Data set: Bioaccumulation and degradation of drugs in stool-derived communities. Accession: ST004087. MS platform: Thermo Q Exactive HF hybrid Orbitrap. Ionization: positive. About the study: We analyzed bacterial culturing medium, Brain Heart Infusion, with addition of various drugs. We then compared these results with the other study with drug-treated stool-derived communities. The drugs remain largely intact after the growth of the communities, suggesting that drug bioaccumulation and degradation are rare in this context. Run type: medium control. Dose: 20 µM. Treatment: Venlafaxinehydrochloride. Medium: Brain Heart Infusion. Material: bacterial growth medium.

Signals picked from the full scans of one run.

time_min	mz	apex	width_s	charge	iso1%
2.37	360.132	3.2e6	2	-	-
2.37	131.678	2.3e6	2	-	-
2.37	212.139	2.2e6	2	-	-
2.37	461.261	2.1e6	3	1	23
2.37	356.158	1.7e6	2	-	-
2.37	270.156	1.6e6	3	-	-
2.37	160.097	1.6e6	2	-	-
2.37	479.298	1.0e6	2	-	-
2.37	379.208	1.0e6	2	-	-
2.37	366.202	9.3e5	3	-	-
2.37	213.123	8.3e5	2	-	-
2.37	114.066	7.1e5	2	-	-
2.37	80.050	6.9e5	4	-	-
2.37	84.081	4.9e5	2	-	-
2.38	313.127	3.6e6	2	-	-
2.38	318.202	2.2e6	3	-	-
2.38	346.234	2.1e6	3	-	-
2.38	839.448	2.1e6	2	-	-
2.38	617.329	2.0e6	1	-	-
2.38	689.434	9.1e5	2	-	-
2.38	242.114	9.0e5	2	-	-
2.38	260.053	8.2e5	2	-	-
2.38	329.182	3.8e6	2	-	-
2.38	320.164	3.2e6	3	-	-
2.38	326.207	3.1e6	4	-	-
2.38	275.171	2.7e6	2	-	-
2.38	859.395	1.5e6	1	-	-
2.38	429.271	8.2e5	2	-	-
2.39	249.127	4.6e6	3	-	-
2.39	117.728	3.8e6	2	-	-
2.39	553.298	3.4e6	2	1	43
2.39	257.147	2.7e6	2	-	-
2.39	821.439	1.8e6	3	-	-
2.39	221.092	1.3e6	1	-	-
2.40	140.068	2.7e6	2	-	-
2.40	118.449	2.1e6	3	-	-
2.40	117.726	1.9e6	3	-	-
2.40	229.143	7.8e5	2	-	-
2.40	462.304	3.4e6	2	-	-
2.40	443.286	3.2e6	2	-	-
2.40	236.162	2.3e6	2	-	-
2.40	198.124	1.1e6	2	-	-
2.41	292.165	3.9e6	2	-	-
2.41	97.076	2.6e6	2	-	-
2.41	70.066	2.4e6	2	-	-
2.41	159.076	1.1e6	2	-	-
2.41	187.108	1.0e6	2	-	-
2.42	62.061	3.7e6	2	-	-
2.42	326.148	3.6e6	2	-	-
2.42	673.295	2.5e6	4	-	-
2.42	300.192	2.4e6	3	-	-
2.42	181.097	2.0e6	3	-	-
2.42	614.305	1.7e6	5	-	-
2.42	284.197	1.4e6	2	-	-
2.43	600.246	3.7e6	2	-	-
2.43	805.391	2.7e6	2	-	-
2.43	243.109	1.8e6	2	-	-
2.43	510.329	1.6e6	2	-	-
2.43	389.240	1.5e6	2	-	-
2.43	64.038	1.3e6	2	-	-
2.43	399.261	1.0e6	2	-	-
2.43	392.229	9.9e5	2	-	-
2.43	214.155	7.7e5	1	-	-
2.44	747.339	2.8e6	2	1	41
2.44	224.139	2.2e6	2	-	-
2.44	146.081	1.7e6	2	-	-
2.44	876.403	1.4e6	2	-	-
2.44	450.245	1.4e6	2	-	-
2.44	145.097	1.2e6	2	-	-
2.44	486.292	1.0e6	2	-	-
2.44	202.123	4.6e5	5	-	-
2.44	276.134	2.9e6	2	-	-
2.44	553.335	2.1e6	4	-	-
2.44	242.114	1.9e6	2	-	-
2.44	417.214	1.9e6	2	-	-
2.44	254.161	1.7e6	2	-	-
2.44	141.082	1.7e6	2	-	-
2.44	61.011	1.6e6	2	-	-
2.44	554.334	1.3e6	2	-	-
2.44	814.455	1.3e6	2	1	39
2.44	357.177	1.2e6	5	-	-
2.44	610.356	1.1e6	2	-	-
2.44	87.027	1.1e6	2	-	-
2.44	157.102	1.1e6	2	-	-
2.44	401.288	1.1e6	2	-	-
2.44	314.208	8.9e5	2	-	-
2.44	736.429	8.8e5	2	-	-
2.44	112.103	7.7e5	2	-	-
2.44	231.170	7.6e5	5	-	-
2.44	148.043	7.5e5	2	-	-
2.44	473.298	6.2e5	2	-	-
2.44	166.053	6.1e5	3	-	-
2.44	121.084	5.6e5	3	-	-
2.44	238.155	5.4e5	2	-	-
2.44	134.031	5.3e5	2	-	-
2.44	442.267	4.9e5	2	-	-
2.44	172.108	4.7e5	2	-	-
2.44	235.119	4.5e5	4	-	-
2.44	212.103	4.0e5	4	-	-
2.44	132.075	3.7e5	3	-	-
2.44	330.214	3.6e5	4	-	-
2.44	795.425	3.6e5	2	-	-
2.45	195.161	2.7e6	2	1	14
2.45	221.092	1.9e6	3	-	-
2.45	796.364	1.6e6	3	1	72
2.45	306.147	1.5e6	3	-	-
2.45	241.155	8.7e5	3	-	-
2.45	382.245	6.1e5	3	-	-
2.45	364.189	5.8e5	2	-	-
2.45	444.282	5.4e5	3	-	-
2.45	403.255	5.1e5	3	-	-
2.45	185.092	4.9e5	3	-	-
2.45	368.229	4.6e5	3	-	-
2.45	103.054	3.7e5	4	-	-
2.45	675.419	3.5e5	3	-	-
2.45	329.128	3.4e5	2	-	-
2.46	267.134	4.7e6	3	1	15
2.46	126.103	1.1e6	2	-	-
2.46	217.118	7.7e5	3	-	-
2.46	200.165	5.8e5	4	-	-
2.46	199.108	5.0e5	4	-	-
2.46	391.208	5.0e5	2	-	-
2.46	300.203	4.2e5	2	-	-
2.46	316.198	3.9e5	2	-	-
2.46	233.113	3.7e5	2	-	-
2.46	72.488	2.6e6	2	-	-
2.46	157.097	1.7e6	3	-	-
2.46	652.904	1.6e6	2	-	-
2.46	72.489	1.5e6	2	-	-
2.46	274.176	1.4e6	3	1	24
2.46	163.098	1.1e6	2	-	-
2.46	163.102	7.6e5	2	-	-
2.46	72.600	7.5e5	2	-	-
2.46	263.171	6.2e5	2	-	-
2.46	189.087	4.8e5	2	-	-
2.46	440.251	4.6e5	2	-	-
2.46	72.601	4.5e5	2	-	-
2.46	84.266	4.4e5	2	-	-
2.46	130.050	4.3e5	3	-	-
2.46	313.143	4.2e5	5	-	-
2.46	456.282	4.1e5	3	-	-
2.46	375.213	3.9e5	2	-	-
2.47	378.202	4.0e6	3	1	20
2.47	286.176	3.7e6	2	1	13
2.47	330.203	2.3e6	2	1	18
2.47	86.060	2.3e6	3	-	-
2.47	472.277	1.9e6	2	1	26
2.47	270.156	1.7e6	3	-	-
2.47	449.239	1.6e6	3	-	-
2.47	357.213	1.4e6	3	-	-
2.47	470.298	1.3e6	4	1	28
2.47	373.245	1.3e6	3	1	22
2.47	155.082	1.2e6	3	-	-
2.47	84.081	1.2e6	3	-	-
2.47	429.271	1.1e6	4	-	-
2.47	289.139	1.1e6	2	-	-
2.47	698.409	1.0e6	3	1	48
2.47	103.087	1.0e6	2	-	-
2.47	158.081	8.7e5	2	-	-
2.47	365.192	8.3e5	3	-	-
2.47	201.123	7.0e5	4	-	-
2.47	415.255	6.4e5	5	-	-
2.47	229.118	6.2e5	2	-	-
2.47	147.089	5.8e5	2	-	-
2.47	447.227	5.7e5	3	-	-
2.47	176.092	5.7e5	2	-	-
2.47	723.439	4.8e5	2	-	-
2.47	182.985	4.6e5	3	-	-
2.47	118.597	4.5e5	2	-	-
2.47	377.191	4.3e5	3	-	-
2.47	350.173	4.2e5	3	-	-
2.47	254.114	4.2e5	3	-	-
2.47	123.055	3.8e5	4	-	-
2.47	312.192	3.7e5	3	-	-
2.47	289.118	3.7e5	3	-	-
2.48	330.060	4.2e6	2	-	-
2.48	411.260	3.8e6	3	1	22
2.48	659.340	3.7e6	3	1	41
2.48	130.086	3.4e6	2	-	-
2.48	181.097	3.3e6	2	-	-
2.48	187.108	1.8e6	2	-	-
2.48	546.293	1.7e6	2	1	33
2.48	780.391	1.6e6	2	1	37
2.48	245.150	1.6e6	2	-	-
2.48	141.066	1.2e6	2	-	-
2.48	367.150	1.2e6	2	-	-
2.48	262.119	1.1e6	2	-	-
2.48	218.102	7.8e5	2	-	-
2.48	359.229	7.3e5	3	-	-
2.48	88.112	6.8e5	5	-	-
2.48	397.245	5.9e5	3	-	-
2.48	226.082	5.1e5	2	-	-
2.48	238.107	4.2e5	2	-	-
2.48	484.241	4.0e5	2	-	-
2.48	132.096	3.6e5	4	-	-
2.48	385.208	3.6e5	3	-	-
2.48	270.181	3.5e5	2	-	-
2.48	686.399	3.2e6	2	1	34
2.48	245.161	2.1e6	2	-	-
2.48	681.322	1.8e6	4	1	32
2.48	245.124	1.4e6	2	-	-
2.48	328.139	1.4e6	3	-	-
2.48	183.113	1.0e6	2	-	-
2.48	122.064	8.9e5	2	-	-
2.48	354.200	8.8e5	3	-	-
2.48	310.174	8.7e5	2	-	-
2.48	620.272	7.2e5	2	-	-
2.48	224.176	7.2e5	2	-	-
2.48	105.037	6.8e5	2	-	-
2.48	156.077	5.3e5	2	-	-
2.48	588.304	5.0e5	2	-	-
2.48	446.261	5.0e5	2	-	-
2.48	72.045	3.6e5	2	-	-
2.48	316.150	3.5e5	2	-	-
2.49	225.121	3.3e6	2	-	-
2.49	551.299	2.0e6	2	2	49
2.49	708.381	1.6e6	2	1	41
2.49	573.282	1.4e6	3	2	57
2.49	181.058	1.1e6	1	-	-
2.49	89.071	1.0e6	3	-	-
2.49	562.290	8.6e5	2	2	56
2.49	137.069	4.4e5	2	-	-
2.49	194.022	4.2e5	2	-	-
2.50	243.134	1.8e6	4	1	10
2.50	525.267	1.3e6	3	1	29
2.50	222.121	1.2e6	2	-	-
2.50	245.090	7.3e5	2	-	-
2.50	134.113	6.3e5	2	-	-
2.50	798.350	4.9e5	2	1	38
2.50	146.165	3.9e5	2	-	-
2.50	709.256	3.5e5	2	-	-
2.50	247.103	1.6e6	4	-	-
2.50	607.275	1.3e6	2	2	56
2.50	124.087	1.2e6	4	-	-
2.50	315.090	1.1e6	4	-	-
2.50	730.362	1.1e6	2	-	-
2.50	350.121	9.1e5	3	-	-
2.50	267.072	7.4e5	2	-	-
2.50	201.087	6.9e5	3	-	-
2.50	641.269	6.5e5	2	2	86
2.50	383.078	6.2e5	3	-	-
2.50	165.014	5.8e5	4	-	-
2.50	335.059	5.7e5	2	-	-
2.50	675.263	5.1e5	2	2	76
2.50	838.838	5.1e5	3	-	-
2.50	327.090	4.1e5	3	-	-
2.51	362.020	3.8e6	2	1	14
2.51	245.051	3.7e6	2	-	-
2.51	104.071	3.3e6	2	-	-
2.51	313.038	2.3e6	2	1	9
2.51	185.115	2.1e6	4	-	-
2.51	381.026	1.8e6	2	-	-
2.51	236.072	1.6e6	4	-	-
2.51	547.249	1.2e6	2	1	28
2.51	176.066	1.1e6	3	-	-
2.51	136.076	1.1e6	3	-	-
2.51	259.103	7.7e5	2	-	-
2.51	569.231	7.4e5	2	-	-
2.51	218.152	5.8e5	4	-	-
2.51	703.304	5.2e5	4	-	-
2.51	449.013	5.2e5	2	-	-
2.51	497.995	4.8e5	2	-	-
2.51	455.226	4.7e5	2	-	-
2.51	403.046	3.8e5	2	-	-
2.51	395.078	3.6e5	3	-	-
2.52	434.000	4.3e6	2	1	11
2.52	294.032	2.5e6	2	-	-
2.52	566.889	2.4e6	3	1	14
2.52	634.876	1.9e6	3	-	-
2.52	637.962	1.2e6	2	-	-
2.52	430.007	1.1e6	2	-	-
2.52	702.863	9.9e5	3	-	-
2.52	301.111	9.6e5	2	-	-
2.52	165.055	9.5e5	2	-	-
2.52	437.086	9.1e5	2	-	-
2.52	505.074	8.3e5	2	-	-
2.52	705.950	8.0e5	2	-	-
2.52	770.851	7.9e5	3	-	-
2.52	369.098	6.7e5	2	-	-
2.52	132.003	6.2e5	3	-	-
2.52	773.938	5.8e5	2	-	-
2.52	215.127	5.8e5	2	-	-
2.52	573.061	5.8e5	2	-	-
2.52	236.112	4.5e5	2	-	-
2.52	637.218	3.9e5	2	-	-
2.52	498.901	4.4e6	3	1	7
2.52	86.060	3.7e6	1	-	-
2.52	501.987	3.2e6	2	1	12
2.52	569.975	1.7e6	2	-	-
2.52	170.100	9.7e5	2	-	-
2.52	105.043	7.0e5	3	-	-
2.52	738.402	4.0e5	3	-	-
2.52	123.044	3.7e5	2	-	-
2.52	203.077	3.7e5	2	-	-
2.53	146.118	4.6e6	3	1	8
2.53	126.137	3.6e6	3	-	-
2.53	80.131	8.7e5	2	-	-
2.53	399.235	8.6e5	3	-	-
2.53	206.040	6.9e5	2	-	-
2.53	523.212	4.8e5	2	-	-
2.53	274.028	4.7e5	2	-	-
2.53	513.233	4.1e5	3	-	-
2.54	301.075	2.8e6	2	-	-
2.54	369.062	1.5e6	2	-	-
2.54	313.075	7.4e5	2	-	-
2.54	345.101	6.4e5	4	-	-
2.54	519.186	6.3e5	2	-	-
2.54	381.062	6.1e5	2	-	-
2.54	331.085	5.3e5	2	-	-
2.54	437.050	4.9e5	2	-	-
2.54	449.050	3.7e5	2	-	-
2.54	233.087	4.5e6	3	-	-
2.54	148.035	3.6e6	2	-	-
2.54	228.022	2.8e6	2	-	-
2.54	377.976	2.5e6	2	-	-
2.54	296.009	2.3e6	2	-	-
2.54	433.242	2.0e6	5	1	20
2.54	497.204	1.8e6	3	1	22
2.54	255.132	1.5e6	6	-	-
2.54	445.964	1.5e6	2	-	-
2.54	216.022	1.4e6	2	-	-
2.54	180.074	1.3e6	3	-	-
2.54	521.159	1.1e6	2	-	-
2.54	277.113	1.0e6	3	-	-
2.54	513.952	7.4e5	2	-	-
2.54	275.062	6.9e5	2	-	-
2.54	263.098	6.9e5	3	-	-
2.54	363.997	6.9e5	2	-	-
2.54	284.009	5.8e5	2	-	-
2.54	581.938	5.8e5	2	-	-
2.54	589.147	5.1e5	2	-	-
2.54	424.217	5.1e5	4	-	-
2.54	338.119	5.0e5	3	-	-
2.54	394.159	5.0e5	3	-	-
2.54	402.125	4.6e5	2	-	-
2.54	338.169	4.3e5	4	-	-
2.54	541.168	3.8e5	2	-	-
2.55	499.178	1.8e6	3	1	20
2.55	279.134	1.4e6	4	-	-
2.55	316.187	9.0e5	6	-	-
2.55	380.143	8.9e5	3	-	-
2.55	552.215	7.1e5	2	-	-
2.55	296.158	6.6e5	4	-	-
2.55	173.092	6.6e5	4	-	-
2.55	379.046	6.6e5	2	-	-
2.55	340.185	6.3e5	3	-	-
2.55	555.245	6.3e5	6	-	-
2.55	412.264	5.8e5	4	-	-
2.55	461.014	5.6e5	2	-	-
2.55	356.180	5.0e5	4	-	-
2.55	252.096	4.7e5	2	-	-
2.56	247.080	2.4e6	4	1	12
2.56	227.103	2.2e6	3	-	-
2.56	311.059	1.9e6	2	-	-
2.56	360.213	1.8e6	2	-	-
2.56	272.161	1.3e6	3	-	-
2.56	393.025	1.1e6	2	-	-
2.56	186.087	9.5e5	3	-	-
2.56	376.187	9.5e5	5	-	-
2.56	274.176	9.5e5	4	-	-
2.56	209.092	8.9e5	4	-	-
2.56	523.201	8.3e5	2	-	-
2.56	318.202	8.3e5	3	-	-
2.56	491.250	8.3e5	3	-	-
2.56	372.177	7.5e5	3	-	-
2.56	330.140	7.5e5	3	-	-
2.56	243.077	7.5e5	3	-	-
2.56	271.040	7.4e5	2	-	-
2.56	382.196	6.6e5	3	-	-
2.56	105.068	6.5e5	3	-	-
2.56	418.146	6.0e5	3	-	-
2.56	215.040	5.9e5	2	-	-
2.56	328.150	5.5e5	3	-	-
2.56	324.059	5.5e5	2	-	-
2.56	299.059	5.4e5	2	-	-
2.56	384.113	5.4e5	4	-	-
2.56	467.175	5.1e5	4	-	-
2.56	318.148	5.0e5	4	-	-
2.56	398.128	4.9e5	2	-	-
2.56	374.229	4.9e5	2	-	-
2.56	375.187	4.6e5	3	-	-
2.56	220.019	4.1e5	2	-	-
2.56	528.303	3.6e5	3	-	-
2.56	169.986	3.4e5	2	-	-
2.56	69.034	4.0e6	3	-	-
2.56	184.094	3.5e6	2	-	-
2.56	354.077	2.7e6	2	-	-
2.56	325.038	2.5e6	2	-	-
2.56	221.095	2.5e6	3	-	-
2.56	205.068	2.2e6	2	-	-
2.56	475.222	2.2e6	4	1	29
2.56	101.060	2.0e6	3	-	-
2.56	100.076	1.9e6	4	-	-
2.56	199.108	1.9e6	3	-	-
2.56	530.233	1.8e6	2	1	32
2.56	167.082	1.8e6	3	-	-
2.56	303.056	1.8e6	2	-	-
2.56	358.161	1.6e6	3	-	-
2.56	626.280	1.3e6	3	1	40
2.56	501.219	1.3e6	2	-	-
